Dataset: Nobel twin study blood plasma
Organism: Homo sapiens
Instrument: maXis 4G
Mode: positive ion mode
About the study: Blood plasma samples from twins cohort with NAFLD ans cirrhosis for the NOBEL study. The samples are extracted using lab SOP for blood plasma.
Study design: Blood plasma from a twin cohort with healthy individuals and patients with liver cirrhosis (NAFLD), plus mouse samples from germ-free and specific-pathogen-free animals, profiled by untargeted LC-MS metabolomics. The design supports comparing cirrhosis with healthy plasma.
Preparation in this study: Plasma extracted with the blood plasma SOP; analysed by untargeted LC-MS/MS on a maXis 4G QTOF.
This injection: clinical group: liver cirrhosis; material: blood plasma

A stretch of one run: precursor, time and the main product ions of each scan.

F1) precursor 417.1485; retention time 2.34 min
417.153[999]
415.508[444]
410.176[155]
318.027[146]
283.124[323]
234.167[127]
192.069[136]
146.076[186]
120.078[242]
95.086[149]

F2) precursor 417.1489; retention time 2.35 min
417.150[999]
388.015[84]
371.153[82]
370.137[92]
339.217[92]
294.123[88]
285.955[80]
283.128[192]
228.990[75]
96.048[80]

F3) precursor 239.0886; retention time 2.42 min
239.090[999]
235.061[113]
197.975[119]
195.948[150]
181.086[103]
179.104[106]
178.042[100]
140.957[119]
134.983[113]
111.117[122]

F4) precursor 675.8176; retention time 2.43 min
675.819[999]
645.358[189]
575.293[125]
571.708[155]
548.261[165]
509.178[134]
484.026[149]
432.060[134]
418.974[134]
303.027[119]

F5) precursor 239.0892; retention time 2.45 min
239.089[999]
194.073[102]
180.950[122]
179.176[99]
169.064[94]
155.107[102]
154.051[85]
100.967[148]
98.988[114]
96.083[77]

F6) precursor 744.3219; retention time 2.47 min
744.319[999]
739.597[161]
716.824[145]
585.046[130]
535.846[126]
465.243[120]
463.044[164]
176.122[133]
175.120[218]
157.020[126]

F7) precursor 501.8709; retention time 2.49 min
501.873[999]
463.861[259]
445.095[295]
388.843[289]
374.946[295]
313.935[277]
293.134[331]
275.063[253]
133.086[921]
86.098[259]

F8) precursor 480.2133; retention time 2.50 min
480.216[999]
387.169[168]
375.171[241]
359.932[168]
287.139[231]
286.117[184]
285.124[644]
226.086[193]
225.107[238]
194.083[222]

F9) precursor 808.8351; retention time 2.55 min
808.833[999]
804.740[74]
734.282[72]
683.282[87]
445.247[79]
238.091[66]
228.096[166]
226.079[107]
187.070[104]
170.047[71]

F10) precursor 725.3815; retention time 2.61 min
725.379[999]
665.117[224]
645.362[224]
524.271[192]
510.257[210]
353.930[182]
277.133[182]
173.001[199]
130.064[217]
86.095[367]

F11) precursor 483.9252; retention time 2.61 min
395.217[77]
378.189[107]
277.143[145]
239.115[132]
222.096[90]
159.093[288]
143.069[77]
132.101[755]
130.066[91]
86.096[999]

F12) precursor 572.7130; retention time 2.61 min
570.315[410]
569.311[999]
509.936[339]
509.277[410]
456.010[301]
306.665[360]
201.122[385]
173.130[418]
169.134[556]
122.071[322]
